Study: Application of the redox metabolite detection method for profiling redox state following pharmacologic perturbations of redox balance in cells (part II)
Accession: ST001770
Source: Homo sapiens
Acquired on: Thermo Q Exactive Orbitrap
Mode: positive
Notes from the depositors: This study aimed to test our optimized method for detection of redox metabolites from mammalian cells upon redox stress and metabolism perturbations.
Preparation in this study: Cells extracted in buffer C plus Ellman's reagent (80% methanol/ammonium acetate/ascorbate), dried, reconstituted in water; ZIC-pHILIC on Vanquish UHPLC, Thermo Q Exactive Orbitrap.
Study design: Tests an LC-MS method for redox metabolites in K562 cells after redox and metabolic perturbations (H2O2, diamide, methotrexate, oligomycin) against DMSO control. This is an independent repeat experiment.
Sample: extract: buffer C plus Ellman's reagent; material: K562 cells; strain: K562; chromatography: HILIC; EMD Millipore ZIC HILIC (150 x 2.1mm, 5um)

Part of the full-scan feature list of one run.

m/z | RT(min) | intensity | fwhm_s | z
114.091 | 2.43 | 1.0e6 | 17 | -
160.075 | 2.46 | 1.5e6 | 13 | 1
74.096 | 2.57 | 3.2e7 | 22 | -
239.138 | 2.61 | 1.5e6 | 17 | 1
124.087 | 2.64 | 4.1e6 | 30 | 1
194.081 | 2.64 | 3.2e6 | 15 | 1
355.062 | 2.64 | 1.0e6 | 17 | -
151.096 | 2.68 | 4.3e6 | 11 | 1
130.061 | 2.72 | 8.3e7 | 6 | -
298.096 | 2.75 | 3.3e7 | 15 | 1
74.096 | 2.75 | 3.0e7 | 9 | 1
72.044 | 2.75 | 1.2e7 | 9 | -
175.110 | 2.75 | 4.9e6 | 11 | -
472.208 | 2.75 | 1.9e6 | 13 | -
175.107 | 2.75 | 1.4e6 | 15 | -
130.086 | 2.75 | 1.0e6 | 17 | -
136.061 | 2.75 | 1.0e6 | 17 | -
130.063 | 2.79 | 1.9e6 | 13 | -
175.179 | 2.79 | 1.3e6 | 13 | -
175.131 | 2.79 | 1.1e6 | 11 | -
175.119 | 2.82 | 8.6e8 | 13 | 1
130.061 | 2.82 | 1.7e8 | 11 | 1
248.207 | 2.82 | 1.8e7 | 17 | 1
176.116 | 2.82 | 1.2e7 | 17 | 1
197.101 | 2.82 | 1.1e7 | 13 | 1
349.230 | 2.82 | 9.3e6 | 11 | 1
371.212 | 2.82 | 6.9e6 | 9 | 1
220.176 | 2.82 | 2.3e6 | 15 | -
131.058 | 2.82 | 1.5e6 | 13 | -
74.096 | 2.86 | 3.2e7 | 9 | 1
175.112 | 2.86 | 3.6e6 | 9 | -
74.096 | 2.93 | 3.5e7 | 9 | 1
74.096 | 3.00 | 2.6e7 | 11 | -
79.021 | 3.00 | 3.0e6 | 11 | -
123.055 | 3.04 | 5.2e7 | 11 | 1
380.163 | 3.04 | 1.3e6 | 43 | 1
246.169 | 3.07 | 7.0e7 | 15 | 1
167.093 | 3.07 | 3.3e6 | 13 | 1
417.020 | 3.07 | 1.0e6 | 17 | 1
144.982 | 3.11 | 1.6e6 | 11 | -
146.165 | 3.11 | 1.1e6 | 32 | 1
74.096 | 3.15 | 2.4e7 | 13 | -
355.063 | 3.18 | 2.2e7 | 15 | 1
97.076 | 3.18 | 3.5e6 | 13 | 1
74.096 | 3.29 | 2.2e7 | 45 | -
477.949 | 3.33 | 4.4e6 | 34 | -
505.981 | 3.40 | 1.0e6 | 30 | 1
185.092 | 3.47 | 1.8e6 | 21 | 1
124.087 | 3.51 | 3.8e6 | 30 | -
152.070 | 3.51 | 3.4e6 | 6 | -
377.145 | 3.51 | 1.4e6 | 21 | 1
353.116 | 3.54 | 1.4e7 | 30 | -
232.154 | 3.58 | 1.5e7 | 19 | 1
127.086 | 3.58 | 1.1e6 | 15 | -
170.081 | 3.61 | 7.8e7 | 13 | 1
152.070 | 3.61 | 8.0e6 | 11 | 1
309.126 | 3.61 | 1.4e6 | 28 | 1
354.119 | 3.65 | 2.3e6 | 30 | -
474.008 | 3.68 | 5.1e7 | 23 | 1
878.875 | 3.68 | 5.5e6 | 19 | 1
124.087 | 3.68 | 4.2e6 | 11 | 1
445.952 | 3.68 | 1.3e6 | 25 | -
466.906 | 3.72 | 3.0e6 | 23 | 1
168.065 | 3.75 | 3.6e6 | 13 | 1
873.920 | 3.75 | 2.4e6 | 19 | 1
150.055 | 3.75 | 1.4e6 | 13 | -
124.087 | 3.79 | 3.9e6 | 6 | -
410.939 | 3.79 | 1.7e6 | 30 | -
445.977 | 3.82 | 1.9e8 | 30 | 1
450.932 | 3.82 | 1.7e7 | 21 | 1
846.903 | 3.82 | 2.2e6 | 15 | 1
337.111 | 3.86 | 1.1e6 | 36 | -
124.087 | 3.93 | 3.8e6 | 15 | -
335.105 | 3.97 | 5.7e7 | 34 | 1
74.096 | 4.18 | 1.0e7 | 25 | -
414.034 | 4.18 | 3.4e6 | 15 | -
442.036 | 4.25 | 1.1e7 | 45 | 1
136.062 | 4.28 | 6.6e6 | 11 | 1
290.123 | 4.35 | 1.1e6 | 19 | -
218.138 | 4.43 | 1.4e7 | 17 | 1
414.028 | 4.43 | 3.1e6 | 15 | -
114.066 | 4.57 | 2.9e7 | 13 | 1
117.085 | 4.57 | 6.6e6 | 13 | 1
414.034 | 4.60 | 4.4e6 | 28 | -
120.081 | 4.60 | 3.8e6 | 6 | -
414.005 | 4.64 | 7.3e8 | 40 | 1
809.976 | 4.64 | 1.3e7 | 38 | 1
378.968 | 4.64 | 6.9e6 | 40 | 1
417.996 | 4.64 | 1.2e6 | 28 | -
396.979 | 4.64 | 1.0e6 | 38 | -
220.117 | 4.67 | 2.2e8 | 21 | 1
413.976 | 4.67 | 5.3e6 | 36 | -
202.107 | 4.67 | 5.0e6 | 23 | 1
413.982 | 4.67 | 4.6e6 | 40 | -
184.097 | 4.67 | 1.9e6 | 19 | -
414.042 | 4.67 | 1.8e6 | 40 | -
245.095 | 4.71 | 6.7e6 | 13 | 1
511.138 | 4.71 | 1.5e6 | 21 | 1
353.115 | 4.74 | 1.6e8 | 13 | 1
198.087 | 4.74 | 2.1e7 | 11 | 1
309.126 | 4.74 | 1.8e7 | 11 | 1
687.213 | 4.74 | 4.7e6 | 17 | 1
160.042 | 4.74 | 2.8e6 | 15 | -
166.086 | 4.78 | 1.8e8 | 8 | 1
120.081 | 4.78 | 1.0e8 | 13 | 1
74.096 | 4.78 | 8.9e6 | 25 | -
129.104 | 4.78 | 6.2e6 | 8 | -
172.106 | 4.78 | 4.8e6 | 13 | -
562.057 | 4.78 | 4.4e6 | 13 | 1
126.101 | 4.78 | 2.7e6 | 13 | -
103.054 | 4.78 | 2.6e6 | 11 | -
398.976 | 4.78 | 2.1e6 | 13 | 1
131.049 | 4.78 | 1.3e6 | 13 | -
337.030 | 4.78 | 1.2e6 | 32 | -
175.110 | 4.78 | 1.0e6 | 13 | -
176.113 | 4.81 | 1.4e7 | 13 | -
171.076 | 4.81 | 3.0e6 | 13 | 1
149.059 | 4.81 | 1.9e6 | 13 | 1
166.093 | 4.81 | 1.3e6 | 11 | -
761.586 | 4.85 | 1.8e6 | 51 | 1
166.079 | 4.85 | 1.0e6 | 11 | -
146.081 | 4.88 | 1.3e6 | 13 | 1
418.960 | 4.92 | 2.1e7 | 36 | -
814.932 | 4.92 | 8.2e6 | 36 | 1
294.154 | 4.96 | 1.9e6 | 21 | 1
420.955 | 5.03 | 1.7e6 | 34 | 1
74.096 | 5.06 | 8.4e6 | 9 | -
419.964 | 5.06 | 3.3e6 | 34 | -
434.934 | 5.06 | 2.5e6 | 40 | 1
86.096 | 5.20 | 5.7e6 | 6 | -
141.066 | 5.20 | 2.2e6 | 23 | 1
142.062 | 5.20 | 1.4e6 | 15 | -
124.087 | 5.28 | 3.5e6 | 32 | -
132.102 | 5.31 | 1.1e8 | 9 | -
74.096 | 5.31 | 9.1e6 | 34 | -
209.092 | 5.31 | 3.7e6 | 15 | 1
139.119 | 5.31 | 3.2e6 | 9 | -
836.913 | 5.31 | 1.6e6 | 26 | 1
192.065 | 5.31 | 1.2e6 | 15 | 1
86.096 | 5.35 | 3.7e7 | 6 | 1
171.113 | 5.35 | 3.5e6 | 160 | -
528.074 | 5.35 | 1.8e6 | 15 | -
786.599 | 5.35 | 1.2e6 | 47 | -
144.102 | 5.35 | 1.0e6 | 13 | -
86.096 | 5.42 | 3.6e7 | 11 | -
133.105 | 5.42 | 7.7e6 | 15 | -
259.103 | 5.49 | 1.4e6 | 15 | 1
162.076 | 5.53 | 2.9e6 | 6 | -
204.123 | 5.60 | 9.6e7 | 17 | 1
162.076 | 5.70 | 8.0e6 | 17 | 1
133.105 | 5.70 | 4.3e6 | 6 | -
127.061 | 5.70 | 2.6e6 | 6 | -
86.096 | 5.74 | 4.1e7 | 11 | 1
130.086 | 5.74 | 1.5e6 | 13 | -
74.096 | 5.78 | 8.3e6 | 19 | -
139.119 | 5.78 | 3.3e6 | 11 | -
112.050 | 5.78 | 1.2e6 | 11 | -
86.096 | 5.81 | 4.1e7 | 11 | -
440.943 | 5.81 | 1.1e6 | 32 | 1
235.165 | 5.85 | 2.3e6 | 13 | 1
118.086 | 5.88 | 2.1e8 | 13 | 1
119.089 | 5.88 | 1.2e7 | 13 | 1
118.091 | 5.92 | 1.1e6 | 11 | -
133.032 | 5.96 | 2.6e6 | 6 | -
150.058 | 5.99 | 2.0e7 | 9 | -
74.096 | 6.03 | 7.2e6 | 22 | -
133.072 | 6.06 | 2.7e6 | 15 | 1
130.050 | 6.06 | 2.1e6 | 11 | -
150.058 | 6.10 | 4.1e7 | 9 | 1
155.054 | 6.10 | 1.1e7 | 13 | 1
133.032 | 6.10 | 7.6e6 | 17 | 1
104.053 | 6.10 | 2.2e6 | 17 | 1
188.070 | 6.14 | 2.1e7 | 20 | 1
205.097 | 6.14 | 1.9e7 | 20 | 1
156.072 | 6.14 | 2.9e6 | 20 | -
227.079 | 6.14 | 2.3e6 | 17 | 1
216.134 | 6.14 | 1.6e6 | 20 | -
199.107 | 6.14 | 1.4e6 | 20 | -
138.048 | 6.14 | 1.1e6 | 17 | -
687.214 | 6.24 | 1.4e6 | 22 | 1
335.105 | 6.32 | 7.5e6 | 15 | 1
219.097 | 6.32 | 3.3e6 | 13 | 1
130.050 | 6.39 | 6.4e7 | 6 | 1
150.058 | 6.39 | 1.6e7 | 9 | -
241.079 | 6.39 | 3.1e6 | 11 | 1
255.108 | 6.39 | 1.3e6 | 9 | -
388.986 | 6.42 | 1.1e7 | 9 | 1
367.005 | 6.42 | 9.7e6 | 11 | 1
74.096 | 6.42 | 6.0e6 | 11 | -
259.092 | 6.42 | 5.5e6 | 9 | 1
653.103 | 6.42 | 5.5e6 | 9 | 1
84.044 | 6.42 | 3.3e6 | 9 | 1
280.138 | 6.42 | 1.7e6 | 11 | -
348.994 | 6.42 | 1.6e6 | 11 | 1
211.069 | 6.42 | 1.5e6 | 6 | -
404.960 | 6.42 | 1.4e6 | 9 | -
123.055 | 6.42 | 1.4e6 | 9 | -
189.087 | 6.42 | 1.3e6 | 11 | 1
204.134 | 6.46 | 3.5e6 | 17 | 1
74.096 | 6.53 | 6.8e6 | 9 | -
